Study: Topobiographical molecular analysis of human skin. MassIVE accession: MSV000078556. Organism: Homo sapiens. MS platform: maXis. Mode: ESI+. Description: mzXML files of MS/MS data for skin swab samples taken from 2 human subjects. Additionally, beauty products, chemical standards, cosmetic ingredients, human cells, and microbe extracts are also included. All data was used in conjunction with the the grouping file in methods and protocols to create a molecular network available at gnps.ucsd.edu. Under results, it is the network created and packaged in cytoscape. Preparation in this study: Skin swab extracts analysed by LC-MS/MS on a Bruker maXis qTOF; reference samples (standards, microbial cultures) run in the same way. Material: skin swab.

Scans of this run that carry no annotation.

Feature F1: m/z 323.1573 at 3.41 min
110.0315 : 468; 123.0815 : 532; 147.0446 : 532; 152.1536 : 468; 153.0231 : 532; 167.1112 : 680; 188.0108 : 468; 191.0792 : 468; 199.1466 : 510; 205.1277 : 489; 209.1137 : 510; 219.0798 : 595; 223.1628 : 553; 237.1447 : 468; 293.1152 : 553; 303.0680 : 489; 321.1274 : 744; 321.1703 : 999

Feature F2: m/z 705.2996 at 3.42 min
97.0280 : 90; 110.0359 : 110; 137.0613 : 157; 158.1015 : 90; 181.0491 : 999; 181.1031 : 90; 182.0560 : 144; 200.1439 : 104; 304.0778 : 100; 327.1628 : 114; 343.1017 : 501; 344.1062 : 180; 365.1362 : 565; 365.2052 : 97; 366.1371 : 117; 393.2114 : 117; 667.8728 : 100; 701.8784 : 110

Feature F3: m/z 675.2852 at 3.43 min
137.0589 : 181; 151.0395 : 691; 152.0409 : 109; 169.0457 : 87; 181.0496 : 999; 182.0525 : 250; 227.1006 : 94; 313.0925 : 266; 314.0991 : 133; 325.0869 : 91; 331.1464 : 124; 335.1772 : 103; 337.1033 : 193; 343.0979 : 308; 365.1384 : 257; 423.2302 : 91; 476.2803 : 91; 648.6019 : 87

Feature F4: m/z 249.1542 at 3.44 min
105.0716 : 633; 126.0639 : 512; 127.0548 : 536; 137.9627 : 658; 143.9772 : 512; 163.0293 : 536; 167.1061 : 999; 172.0668 : 512; 172.0955 : 536; 188.0753 : 633; 191.0601 : 536; 204.1268 : 633; 205.0994 : 706; 209.0908 : 682; 228.1085 : 658; 230.0977 : 536; 231.2240 : 560; 232.0738 : 585

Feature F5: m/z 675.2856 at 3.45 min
137.0600 : 215; 151.0388 : 999; 152.0423 : 100; 163.0745 : 92; 169.0499 : 228; 181.0500 : 242; 199.0586 : 147; 277.0724 : 84; 295.0837 : 95; 313.0911 : 839; 314.0926 : 418; 327.1600 : 258; 331.1537 : 92; 335.1793 : 98; 337.1057 : 269; 345.1686 : 133; 346.1684 : 114; 365.1345 : 369

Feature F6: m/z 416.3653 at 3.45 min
106.0473 : 589; 107.0509 : 535; 149.0938 : 464; 183.1330 : 660; 191.1068 : 410; 233.0794 : 446; 260.1849 : 999; 265.0413 : 464; 267.0649 : 410; 292.1256 : 517; 293.1732 : 410; 298.0993 : 428; 300.2167 : 999; 351.0504 : 500; 361.2387 : 535; 367.1372 : 410; 399.2412 : 607; 400.3064 : 678

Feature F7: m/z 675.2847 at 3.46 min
123.0440 : 86; 151.0388 : 999; 152.0417 : 153; 169.0507 : 200; 180.0733 : 86; 195.1035 : 105; 277.0669 : 169; 295.0806 : 105; 313.0901 : 360; 327.1583 : 143; 335.1823 : 102; 337.1075 : 223; 345.1718 : 130; 365.1375 : 474; 366.1284 : 115; 469.6734 : 95; 495.0946 : 118; 610.6212 : 92

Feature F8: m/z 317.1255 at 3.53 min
98.9746 : 140; 105.0340 : 330; 107.0509 : 124; 145.0408 : 97; 149.0602 : 999; 150.0643 : 159; 157.0683 : 97; 185.0403 : 101; 198.0791 : 97; 235.0643 : 97; 243.1466 : 97; 247.1781 : 101; 253.1750 : 97; 255.1497 : 97; 263.2060 : 105; 267.0910 : 179; 299.1589 : 101; 300.1247 : 101

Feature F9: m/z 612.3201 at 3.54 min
97.0280 : 161; 107.0488 : 446; 115.0394 : 184; 133.0494 : 388; 150.0759 : 204; 189.1288 : 161; 259.0833 : 192; 283.1698 : 999; 284.1719 : 300; 295.1048 : 227; 301.1768 : 350; 307.1689 : 561; 349.1829 : 165; 379.1903 : 250; 433.2171 : 184; 441.1472 : 204; 526.1952 : 146; 609.2196 : 135

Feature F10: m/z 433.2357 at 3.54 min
97.0261 : 133; 105.0704 : 119; 107.0491 : 348; 108.0523 : 106; 121.0616 : 109; 131.0495 : 361; 145.0669 : 109; 149.0601 : 163; 157.0620 : 147; 187.1128 : 261; 305.1539 : 114; 307.1687 : 999; 308.1752 : 394; 325.1714 : 136; 349.1791 : 320; 350.1782 : 149; 361.1794 : 348; 379.1914 : 109

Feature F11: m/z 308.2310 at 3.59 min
111.0600 : 433; 122.0596 : 999; 123.0396 : 533; 136.0766 : 599; 137.0880 : 433; 163.1105 : 683; 163.1435 : 416; 179.1274 : 549; 192.1380 : 683; 203.0374 : 516; 209.0620 : 416; 216.1499 : 433; 233.0688 : 416; 259.0869 : 516; 289.1765 : 633; 291.1191 : 500; 291.1981 : 616; 292.2139 : 433

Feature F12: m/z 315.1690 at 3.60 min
105.0329 : 452; 105.0689 : 111; 106.0801 : 111; 107.0488 : 884; 133.0647 : 464; 149.0594 : 999; 150.0617 : 218; 153.1278 : 103; 155.1035 : 103; 165.0790 : 103; 215.0813 : 143; 217.0540 : 99; 232.0925 : 99; 243.1638 : 99; 253.0895 : 99; 277.1242 : 147; 281.1724 : 103; 308.1269 : 131

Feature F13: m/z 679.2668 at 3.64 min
131.0852 : 88; 181.0511 : 148; 205.1364 : 95; 217.0511 : 91; 264.1616 : 91; 299.1643 : 109; 322.1988 : 91; 337.1045 : 682; 338.1038 : 310; 339.1760 : 116; 365.1362 : 999; 365.2842 : 98; 366.1403 : 229; 392.2501 : 95; 523.5532 : 102; 524.2950 : 102; 533.7243 : 127; 677.3142 : 98

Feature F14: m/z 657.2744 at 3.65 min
107.0502 : 68; 133.0640 : 78; 149.0599 : 76; 153.0518 : 59; 165.0905 : 68; 181.0494 : 999; 182.0523 : 125; 199.0574 : 85; 297.1509 : 57; 315.1607 : 66; 321.1514 : 88; 339.1607 : 161; 343.1013 : 310; 344.1029 : 88; 363.1652 : 64; 405.1659 : 57; 450.2685 : 57; 639.2582 : 73

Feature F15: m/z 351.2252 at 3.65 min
110.9784 : 149; 115.0597 : 177; 119.0856 : 142; 143.0840 : 149; 165.1228 : 142; 169.0884 : 149; 171.1006 : 177; 173.1012 : 156; 176.0776 : 142; 201.0958 : 149; 209.1196 : 205; 211.1283 : 163; 252.1731 : 177; 264.1455 : 177; 316.0791 : 156; 318.1361 : 156; 335.1880 : 156; 349.1961 : 999

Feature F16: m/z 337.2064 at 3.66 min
105.0709 : 933; 115.0512 : 933; 116.0600 : 699; 117.0689 : 733; 149.0963 : 666; 163.0783 : 899; 179.1433 : 766; 185.0835 : 799; 187.0361 : 666; 195.1074 : 633; 210.1155 : 633; 211.0850 : 666; 230.0314 : 766; 232.1349 : 666; 263.1157 : 733; 299.3192 : 832; 319.1796 : 733; 335.2245 : 999

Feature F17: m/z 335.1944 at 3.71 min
149.0582 : 999; 150.0621 : 489; 161.1309 : 444; 182.0583 : 489; 191.1453 : 466; 202.0443 : 489; 235.0643 : 444; 235.1649 : 466; 244.0993 : 555; 258.0607 : 466; 259.0901 : 466; 281.2158 : 489; 283.1261 : 688; 298.1782 : 555; 299.2228 : 533; 315.0809 : 489; 319.2364 : 555; 333.2090 : 466

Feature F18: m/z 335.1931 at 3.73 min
103.0549 : 219; 106.0344 : 229; 113.0955 : 239; 123.0793 : 260; 149.0585 : 999; 150.0609 : 427; 155.0763 : 229; 178.0619 : 323; 197.1317 : 229; 216.1003 : 250; 249.0760 : 302; 260.0576 : 229; 273.1624 : 312; 275.1672 : 239; 306.1757 : 292; 317.1779 : 385; 333.1714 : 354; 333.2035 : 364

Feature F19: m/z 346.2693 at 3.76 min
109.1022 : 121; 131.0844 : 106; 149.0973 : 123; 163.0758 : 169; 164.0801 : 233; 167.1113 : 92; 169.1205 : 164; 193.1593 : 126; 211.1685 : 588; 233.1856 : 100; 275.1993 : 241; 293.2111 : 655; 294.2150 : 149; 301.2175 : 109; 310.2369 : 256; 311.2212 : 999; 312.2240 : 376; 328.2533 : 161

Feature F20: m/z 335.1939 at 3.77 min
103.0559 : 328; 104.9976 : 328; 105.0302 : 400; 106.0371 : 300; 120.0782 : 300; 149.0604 : 585; 150.0603 : 999; 168.1126 : 328; 179.0011 : 300; 181.0778 : 342; 203.0828 : 300; 272.1670 : 342; 290.1704 : 485; 313.1485 : 442; 317.1368 : 314; 333.1402 : 342; 333.1642 : 571; 333.2030 : 871

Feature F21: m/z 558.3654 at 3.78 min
123.0418 : 101; 177.0525 : 135; 177.1107 : 139; 184.0705 : 105; 197.1168 : 147; 215.1282 : 999; 216.1318 : 178; 255.1560 : 101; 303.1795 : 232; 304.1833 : 139; 333.0922 : 128; 337.1140 : 155; 347.2040 : 279; 351.1307 : 170; 355.1938 : 105; 523.3103 : 461; 524.3085 : 139; 541.3207 : 589

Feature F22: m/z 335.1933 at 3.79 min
105.0347 : 999; 123.0131 : 611; 149.0607 : 860; 149.0938 : 694; 150.0666 : 721; 163.1207 : 805; 167.0727 : 666; 173.0305 : 777; 173.1090 : 666; 195.0963 : 694; 207.1346 : 638; 209.0821 : 666; 221.9586 : 721; 223.0708 : 694; 233.0719 : 666; 299.1919 : 638; 325.1642 : 611; 333.1671 : 749

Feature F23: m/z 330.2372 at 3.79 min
105.0318 : 237; 107.0859 : 66; 118.0713 : 58; 125.0592 : 55; 127.1108 : 55; 137.0604 : 66; 149.0594 : 999; 149.0987 : 111; 150.0649 : 68; 151.0863 : 58; 155.1060 : 108; 163.0598 : 58; 209.1156 : 184; 277.1771 : 66; 278.1899 : 61; 295.1875 : 487; 296.1955 : 131; 299.0853 : 63

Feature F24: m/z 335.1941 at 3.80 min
94.0605 : 237; 105.0352 : 433; 109.0971 : 206; 127.0468 : 309; 127.0727 : 247; 147.0495 : 237; 149.0587 : 999; 183.1007 : 227; 197.0423 : 216; 201.1155 : 237; 207.0545 : 258; 215.0143 : 237; 315.1485 : 247; 315.2065 : 258; 318.2496 : 258; 319.2328 : 216; 333.1649 : 278; 333.1955 : 423

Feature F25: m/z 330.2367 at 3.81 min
105.0340 : 161; 106.0404 : 110; 127.0750 : 77; 137.0627 : 86; 149.0590 : 999; 154.0875 : 80; 173.0933 : 80; 197.1227 : 71; 209.1159 : 161; 215.0835 : 86; 229.1005 : 80; 236.1080 : 83; 255.0862 : 71; 257.2533 : 71; 277.1779 : 80; 295.1905 : 262; 296.1957 : 71; 310.0915 : 77

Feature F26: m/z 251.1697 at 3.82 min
121.1000 : 387; 124.0850 : 403; 135.0128 : 370; 159.1221 : 387; 171.0590 : 467; 179.0594 : 483; 192.0755 : 387; 205.0767 : 370; 215.0260 : 370; 222.0979 : 435; 223.1302 : 516; 227.0407 : 387; 232.1046 : 387; 233.0700 : 403; 233.1508 : 403; 242.0937 : 419; 243.0815 : 403; 249.1484 : 999

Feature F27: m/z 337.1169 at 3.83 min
123.0529 : 307; 131.0867 : 282; 151.0741 : 256; 177.0922 : 320; 182.0691 : 384; 205.0539 : 295; 230.1188 : 256; 239.1453 : 307; 250.0559 : 371; 253.9855 : 269; 254.1250 : 269; 254.1852 : 295; 279.1790 : 269; 292.1256 : 282; 307.0950 : 448; 335.1177 : 282; 335.1837 : 999; 335.2193 : 743

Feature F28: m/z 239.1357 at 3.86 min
105.0337 : 567; 107.0879 : 61; 121.1021 : 54; 133.1021 : 51; 137.1022 : 51; 143.0697 : 51; 149.1035 : 77; 151.1498 : 51; 156.0806 : 51; 161.0981 : 51; 163.0760 : 999; 163.9775 : 54; 164.0771 : 189; 172.9913 : 54; 183.0845 : 65; 191.0573 : 91; 197.0088 : 61; 221.2157 : 51

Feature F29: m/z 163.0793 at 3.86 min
94.0740 : 55; 105.0335 : 999; 106.0370 : 158; 109.0701 : 58; 117.0710 : 53; 119.0129 : 66; 123.0263 : 66; 138.0560 : 71; 143.0709 : 79; 147.1121 : 50; 160.9946 : 50; 163.0754 : 577

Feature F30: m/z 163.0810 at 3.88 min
105.0336 : 999; 106.0374 : 160; 110.0336 : 30; 121.0715 : 31; 124.0495 : 34; 129.0188 : 29; 139.9830 : 27; 149.0695 : 30; 161.1359 : 38

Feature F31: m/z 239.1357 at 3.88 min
105.0335 : 679; 106.0377 : 65; 111.0810 : 29; 163.0761 : 999; 163.1258 : 31; 164.0779 : 174; 204.0699 : 21; 222.0741 : 23; 237.1386 : 20

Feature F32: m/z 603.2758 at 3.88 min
101.0584 : 43; 160.9845 : 44; 188.0980 : 50; 221.1388 : 44; 255.0798 : 52; 261.1107 : 202; 262.1140 : 65; 262.1522 : 44; 267.0811 : 50; 307.8512 : 46; 341.1414 : 50; 364.1223 : 57; 365.1356 : 999; 366.1383 : 276; 367.1410 : 80; 512.1606 : 46; 519.2946 : 52; 583.2978 : 44

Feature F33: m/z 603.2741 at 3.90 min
116.0621 : 55; 142.0797 : 55; 153.0428 : 57; 163.0851 : 57; 181.0457 : 59; 192.1444 : 55; 220.1347 : 55; 243.1620 : 59; 261.0267 : 75; 261.1092 : 280; 296.1526 : 57; 365.1359 : 999; 366.1385 : 244; 367.1362 : 80; 367.1942 : 80; 411.2278 : 59; 422.7068 : 57; 472.7549 : 57

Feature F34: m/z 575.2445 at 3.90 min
113.0616 : 61; 162.1015 : 61; 259.0912 : 95; 260.0992 : 61; 261.1087 : 296; 299.2017 : 58; 335.1797 : 105; 337.1041 : 999; 337.2024 : 65; 338.1115 : 142; 339.1059 : 61; 340.0773 : 79; 365.1335 : 212; 366.1348 : 88; 392.6676 : 68; 535.5632 : 63; 536.1569 : 63; 559.3474 : 68

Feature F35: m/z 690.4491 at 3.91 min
129.1024 : 277; 159.1195 : 323; 165.0895 : 238; 167.0764 : 231; 185.1322 : 238; 187.1115 : 308; 200.1383 : 300; 215.1273 : 999; 216.1353 : 369; 320.1982 : 254; 349.2003 : 284; 365.1295 : 323; 484.5515 : 246; 546.0123 : 261; 582.9954 : 238; 655.0943 : 238; 655.3857 : 254; 673.3998 : 576

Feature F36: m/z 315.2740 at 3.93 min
105.0342 : 71; 149.0598 : 261; 150.0627 : 31; 212.2010 : 999; 213.2032 : 175

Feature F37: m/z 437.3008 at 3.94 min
99.0419 : 305; 109.0826 : 305; 113.0257 : 389; 121.1021 : 319; 141.0932 : 361; 190.0939 : 375; 193.0964 : 319; 203.0686 : 333; 209.0620 : 333; 209.1051 : 305; 254.1344 : 305; 263.0898 : 347; 315.0795 : 347; 379.7002 : 389; 385.2645 : 333; 419.2109 : 347; 435.2435 : 708; 435.2689 : 999

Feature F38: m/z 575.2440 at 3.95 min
119.0867 : 41; 180.0945 : 40; 258.0989 : 62; 261.1100 : 286; 262.1146 : 79; 273.1556 : 43; 329.0440 : 41; 335.1863 : 86; 337.1049 : 999; 337.1624 : 48; 337.1978 : 41; 338.1122 : 181; 340.0695 : 51; 341.0752 : 44; 358.0768 : 79; 363.1137 : 51; 365.1404 : 70; 496.0769 : 41

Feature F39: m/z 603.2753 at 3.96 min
128.0720 : 30; 177.0922 : 29; 226.1218 : 30; 244.0836 : 30; 249.1040 : 36; 259.0772 : 31; 261.1091 : 221; 262.1142 : 78; 277.0733 : 35; 288.1360 : 31; 362.0915 : 30; 365.1369 : 999; 366.1410 : 177; 367.1341 : 36; 383.2127 : 30; 476.7228 : 36; 582.2897 : 30; 600.0352 : 30

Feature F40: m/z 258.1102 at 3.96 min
105.0334 : 552; 106.0362 : 54; 117.0925 : 38; 160.9904 : 64; 163.0754 : 999; 164.0785 : 208; 197.0119 : 42; 215.0276 : 24; 225.1494 : 34; 238.0854 : 22; 239.1282 : 472; 240.1301 : 152

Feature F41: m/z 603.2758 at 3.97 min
93.0701 : 34; 160.9921 : 36; 179.1140 : 34; 205.0368 : 36; 208.1460 : 37; 261.1080 : 211; 262.1146 : 67; 265.0154 : 36; 267.1559 : 34; 287.0437 : 40; 291.1511 : 39; 337.0994 : 36; 365.1355 : 999; 366.1395 : 227; 367.0937 : 36; 371.1213 : 40; 373.6997 : 34; 482.7981 : 37

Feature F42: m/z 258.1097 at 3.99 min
105.0339 : 434; 160.9887 : 38; 163.0758 : 999; 164.0791 : 174; 165.0805 : 52; 179.0019 : 42; 197.0118 : 58; 239.1278 : 383; 240.1302 : 99; 241.1316 : 37

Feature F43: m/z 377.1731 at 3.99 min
105.0335 : 148; 120.0586 : 49; 151.1083 : 51; 168.1384 : 55; 191.0584 : 53; 193.1158 : 53; 198.0735 : 55; 199.0822 : 55; 203.1395 : 49; 205.1223 : 49; 257.9649 : 51; 258.1015 : 999; 263.2093 : 53; 277.0662 : 91; 294.0677 : 55; 295.0867 : 79; 355.7337 : 51; 375.1784 : 75

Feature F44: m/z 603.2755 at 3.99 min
111.1146 : 36; 171.1163 : 39; 179.1540 : 37; 195.0714 : 33; 217.1244 : 33; 261.1104 : 210; 262.1120 : 64; 266.1463 : 36; 365.1356 : 999; 366.1384 : 296; 366.1969 : 37; 367.1427 : 81; 367.1985 : 48; 435.1783 : 37; 463.2281 : 35; 484.1404 : 45; 488.4810 : 41; 519.2540 : 37

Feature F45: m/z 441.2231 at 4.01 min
109.0992 : 999; 133.1021 : 725; 137.0953 : 624; 153.0699 : 750; 183.0838 : 725; 239.0899 : 600; 246.0852 : 650; 248.1793 : 624; 285.1739 : 725; 294.1374 : 600; 305.1398 : 624; 370.1529 : 624; 383.2245 : 650; 387.1087 : 725; 414.1945 : 600; 425.2200 : 600; 439.2061 : 899; 439.2596 : 674

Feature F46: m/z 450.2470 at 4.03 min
105.0322 : 26; 111.0423 : 54; 155.0708 : 113; 227.1124 : 32; 243.1256 : 35; 245.1407 : 28; 247.1468 : 33; 261.1108 : 33; 309.1689 : 29; 335.1832 : 71; 389.1775 : 29; 407.1772 : 28; 413.2150 : 36; 425.1857 : 34; 433.2063 : 999; 434.2104 : 268; 435.2139 : 60; 448.2915 : 34

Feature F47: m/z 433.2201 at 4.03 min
111.0440 : 279; 125.0303 : 269; 130.0575 : 269; 138.0608 : 269; 155.0702 : 999; 215.1289 : 258; 217.1081 : 580; 229.1246 : 279; 240.0840 : 258; 244.1428 : 279; 245.1405 : 258; 311.6655 : 322; 312.6983 : 290; 313.6694 : 333; 315.0972 : 441; 389.1816 : 397; 417.1943 : 269; 431.2811 : 258

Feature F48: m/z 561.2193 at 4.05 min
160.9910 : 145; 178.9998 : 431; 197.0115 : 408; 215.0211 : 218; 261.1060 : 121; 262.1155 : 84; 263.1511 : 79; 265.1653 : 79; 295.0849 : 147; 314.1014 : 92; 323.0798 : 999; 324.0832 : 273; 325.0765 : 87; 341.0896 : 628; 342.0910 : 147; 439.1326 : 97; 515.1949 : 536; 516.1982 : 137

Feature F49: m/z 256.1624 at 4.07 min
105.0340 : 203; 117.0000 : 31; 117.0910 : 113; 123.0434 : 25; 163.0757 : 999; 164.0790 : 91; 179.0007 : 31; 239.1273 : 89; 240.1297 : 22

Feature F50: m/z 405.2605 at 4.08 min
107.0880 : 94; 108.0820 : 94; 143.1102 : 141; 167.0702 : 144; 171.0988 : 131; 187.1477 : 114; 189.1099 : 218; 199.1392 : 101; 217.1446 : 999; 218.1476 : 127; 227.1269 : 519; 228.1356 : 191; 245.1381 : 778; 369.2295 : 315; 370.2244 : 194; 387.2393 : 996; 388.2419 : 422; 403.2308 : 111

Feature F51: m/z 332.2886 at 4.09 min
95.0814 : 47; 105.0330 : 256; 106.0392 : 57; 111.0433 : 59; 137.0604 : 50; 149.0591 : 999; 150.0620 : 62; 151.0619 : 54; 167.0419 : 47; 167.0676 : 47; 184.0567 : 47; 191.1481 : 54; 257.2438 : 71; 267.1625 : 71; 271.1354 : 50; 271.1649 : 50; 295.1818 : 50; 314.2712 : 73

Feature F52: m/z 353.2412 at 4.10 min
93.0739 : 377; 103.9125 : 344; 117.0667 : 344; 125.0948 : 426; 129.0663 : 442; 159.0781 : 360; 169.1272 : 344; 177.0472 : 377; 178.2132 : 475; 185.0754 : 393; 195.1324 : 377; 201.0394 : 409; 225.1692 : 360; 231.2240 : 360; 249.1199 : 475; 257.0811 : 409; 295.1578 : 377; 351.2079 : 999

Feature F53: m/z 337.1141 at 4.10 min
106.9789 : 500; 107.0880 : 420; 109.0224 : 400; 136.0753 : 400; 139.0437 : 600; 203.1395 : 460; 220.1436 : 480; 231.1303 : 420; 259.1702 : 420; 259.2470 : 540; 287.1651 : 440; 293.0507 : 659; 293.1425 : 460; 301.1899 : 460; 305.1641 : 460; 307.2202 : 420; 335.1808 : 979; 335.2195 : 999

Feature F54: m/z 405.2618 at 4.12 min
125.0958 : 69; 143.1082 : 44; 153.0937 : 35; 171.1003 : 43; 189.1129 : 69; 190.1171 : 24; 217.1423 : 203; 218.1467 : 34; 227.1274 : 108; 228.1324 : 34; 245.1377 : 211; 246.1427 : 61; 293.2105 : 32; 369.2268 : 218; 370.2273 : 67; 387.2383 : 999; 388.2422 : 227; 389.2464 : 39

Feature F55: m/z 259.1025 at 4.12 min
95.0845 : 304; 96.0903 : 290; 97.0594 : 290; 105.0343 : 318; 106.0359 : 579; 106.0854 : 796; 142.0727 : 304; 151.1475 : 304; 161.0982 : 318; 164.0783 : 781; 165.0827 : 376; 179.1088 : 492; 197.0173 : 290; 199.1187 : 333; 199.1688 : 999; 225.0798 : 304; 252.1133 : 304; 257.2451 : 347

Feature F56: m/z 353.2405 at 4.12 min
95.0543 : 320; 101.9478 : 295; 105.0302 : 295; 107.0880 : 295; 119.0825 : 282; 128.0631 : 282; 138.0152 : 282; 155.1061 : 358; 175.1056 : 269; 179.9880 : 320; 187.1124 : 333; 189.0593 : 282; 203.1056 : 333; 227.1787 : 346; 266.1334 : 295; 331.1395 : 269; 333.1927 : 282; 351.2150 : 999

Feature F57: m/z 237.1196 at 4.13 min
105.0331 : 531; 106.0358 : 72; 107.0818 : 58; 109.0806 : 60; 109.1042 : 65; 115.0704 : 49; 117.0905 : 51; 123.0573 : 51; 126.0261 : 49; 131.0890 : 49; 149.0964 : 53; 161.1335 : 56; 163.0750 : 999; 163.1030 : 53; 164.0807 : 199; 165.0258 : 51; 172.0878 : 53; 199.0795 : 58

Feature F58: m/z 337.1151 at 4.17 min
113.9618 : 202; 123.1168 : 211; 169.0522 : 202; 179.9905 : 229; 180.1025 : 229; 185.1280 : 238; 197.1232 : 248; 203.0968 : 229; 206.0772 : 211; 211.1114 : 229; 230.1609 : 229; 239.1328 : 229; 318.1588 : 229; 320.1356 : 220; 321.1985 : 202; 328.2294 : 248; 335.1751 : 413; 335.2201 : 999

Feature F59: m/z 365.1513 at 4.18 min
97.0652 : 268; 118.9804 : 304; 123.0396 : 280; 127.1085 : 268; 149.0161 : 304; 209.0706 : 280; 209.1252 : 292; 215.0172 : 317; 223.1360 : 353; 233.0688 : 500; 243.0961 : 999; 244.0775 : 280; 249.1009 : 341; 266.1526 : 280; 313.1272 : 329; 335.1200 : 304; 363.1175 : 292; 363.2201 : 377

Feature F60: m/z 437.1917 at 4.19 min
95.0504 : 136; 121.0977 : 171; 140.0842 : 131; 145.0983 : 201; 183.1061 : 151; 209.0809 : 126; 219.1388 : 131; 235.1329 : 331; 236.1314 : 191; 278.1600 : 131; 317.1361 : 211; 319.1546 : 126; 321.1967 : 141; 377.1576 : 658; 378.1551 : 256; 434.2566 : 131; 435.1656 : 176; 435.2727 : 999

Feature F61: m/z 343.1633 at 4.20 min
103.0549 : 84; 105.0345 : 591; 105.0648 : 88; 113.0214 : 95; 121.0999 : 81; 143.0935 : 84; 163.0751 : 999; 164.0764 : 158; 189.1138 : 81; 245.0134 : 92; 251.2006 : 103; 274.1194 : 107; 280.2288 : 176; 291.2155 : 81; 306.2069 : 88; 307.1853 : 92; 309.1818 : 143; 326.2303 : 279

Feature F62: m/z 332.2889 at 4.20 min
105.0334 : 139; 106.0371 : 57; 119.0871 : 52; 137.0534 : 50; 142.9984 : 57; 149.0591 : 999; 150.0605 : 148; 192.0700 : 48; 212.1001 : 50; 236.1079 : 75; 239.1114 : 57; 249.9898 : 52; 265.0186 : 48; 266.9902 : 50; 281.0556 : 61; 295.1988 : 52; 299.0677 : 143; 314.2673 : 139

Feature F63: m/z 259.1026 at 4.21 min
106.0371 : 999; 115.0725 : 338; 118.0954 : 441; 129.0188 : 323; 139.0754 : 308; 146.9555 : 323; 164.0818 : 514; 171.0668 : 441; 186.1589 : 382; 208.0743 : 353; 218.1010 : 308; 227.1306 : 470; 227.1755 : 353; 239.1637 : 426; 241.1356 : 353; 243.0784 : 338; 249.1355 : 382; 257.2523 : 955

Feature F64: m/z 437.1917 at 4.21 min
157.0957 : 100; 175.0449 : 117; 181.0494 : 117; 182.0530 : 104; 193.1682 : 100; 226.0830 : 100; 235.1345 : 152; 236.1490 : 122; 266.1267 : 100; 271.0993 : 100; 285.1705 : 104; 317.1347 : 191; 335.2366 : 100; 377.1583 : 999; 378.1592 : 135; 435.1740 : 135; 435.2329 : 226; 435.2752 : 248

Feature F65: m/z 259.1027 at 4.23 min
96.0902 : 530; 106.0345 : 693; 107.0879 : 550; 109.1013 : 775; 117.0947 : 510; 123.1168 : 489; 137.0597 : 550; 137.0954 : 489; 164.0783 : 999; 189.1056 : 489; 193.0521 : 489; 197.0199 : 571; 207.2204 : 571; 216.1294 : 571; 222.1541 : 489; 224.1678 : 530; 227.1665 : 489; 236.0947 : 897

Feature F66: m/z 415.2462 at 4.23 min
119.0889 : 121; 125.0962 : 394; 171.0995 : 453; 172.0694 : 116; 189.1108 : 609; 191.1068 : 112; 193.0549 : 121; 227.1277 : 999; 236.0957 : 125; 241.0800 : 108; 245.1444 : 193; 259.0922 : 255; 261.1095 : 381; 262.1129 : 273; 294.1829 : 108; 361.2333 : 152; 397.2215 : 287; 413.2688 : 108

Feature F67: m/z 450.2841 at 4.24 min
114.1020 : 76; 125.0959 : 135; 141.0672 : 76; 171.0991 : 120; 189.0559 : 72; 189.1154 : 132; 227.1263 : 634; 228.1328 : 79; 238.0825 : 82; 245.1378 : 870; 246.1426 : 302; 247.1486 : 95; 297.0805 : 76; 371.1940 : 79; 372.1868 : 88; 397.2180 : 265; 415.2297 : 999; 416.2352 : 186

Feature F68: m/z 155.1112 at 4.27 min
91.0537 : 88; 93.0681 : 47; 95.0841 : 86; 97.9906 : 40; 99.0418 : 144; 101.0664 : 40; 106.9912 : 42; 108.0943 : 51; 109.0660 : 93; 109.1010 : 999; 110.1048 : 106; 112.0828 : 46; 115.0405 : 49; 119.0864 : 159; 136.9929 : 42; 137.0964 : 281; 138.0983 : 68; 155.1079 : 73

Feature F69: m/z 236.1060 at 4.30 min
105.0326 : 280; 121.0650 : 98; 125.1059 : 98; 131.0047 : 120; 155.0416 : 120; 158.0566 : 98; 163.0758 : 999; 165.0257 : 102; 171.1026 : 160; 173.0280 : 93; 188.0763 : 124; 189.0439 : 133; 207.1290 : 93; 221.1182 : 115; 222.1038 : 120; 227.0565 : 453; 227.0917 : 102; 234.0866 : 200

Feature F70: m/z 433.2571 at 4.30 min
107.0847 : 41; 121.0605 : 40; 125.0971 : 49; 171.1029 : 73; 189.1139 : 80; 192.1057 : 41; 209.0849 : 33; 227.1273 : 999; 228.1308 : 188; 245.1388 : 588; 246.1406 : 96; 264.1130 : 32; 397.2218 : 275; 398.2295 : 71; 415.2322 : 791; 416.2324 : 235; 417.2390 : 43; 433.2605 : 70

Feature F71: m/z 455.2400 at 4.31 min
120.0934 : 613; 141.1120 : 704; 166.1334 : 522; 183.0791 : 522; 193.0714 : 500; 203.0600 : 658; 212.1319 : 545; 233.1264 : 545; 258.1340 : 477; 267.1656 : 568; 270.0853 : 545; 301.1828 : 545; 331.0595 : 545; 373.2115 : 545; 396.1818 : 522; 421.2201 : 999; 437.1099 : 500; 453.2807 : 772

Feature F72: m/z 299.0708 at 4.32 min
107.0491 : 999; 108.0522 : 125; 125.1080 : 65; 133.0650 : 106; 163.0749 : 76; 191.1452 : 56; 223.0300 : 71; 243.0690 : 63; 257.2471 : 65; 265.2160 : 60; 266.9947 : 78; 268.0014 : 89; 275.2610 : 73; 280.8357 : 58; 281.0508 : 291; 282.0545 : 132; 283.0467 : 110; 284.0484 : 67

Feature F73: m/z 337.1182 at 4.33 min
111.0768 : 291; 125.0947 : 291; 135.0820 : 304; 149.0646 : 291; 163.1460 : 291; 183.1356 : 316; 193.9786 : 379; 237.1385 : 316; 246.1474 : 329; 249.0820 : 316; 278.1168 : 304; 300.0630 : 443; 301.0640 : 556; 317.6573 : 329; 319.1352 : 316; 320.2245 : 304; 335.1832 : 417; 335.2261 : 999

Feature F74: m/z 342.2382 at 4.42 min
105.0331 : 294; 106.0342 : 125; 121.1043 : 77; 125.0947 : 137; 133.1043 : 65; 140.1477 : 71; 163.0755 : 999; 164.0771 : 110; 179.1007 : 80; 209.0591 : 86; 213.1553 : 116; 221.1861 : 89; 228.1258 : 77; 244.1085 : 68; 249.1776 : 122; 254.1058 : 71; 268.1877 : 170; 309.2010 : 98
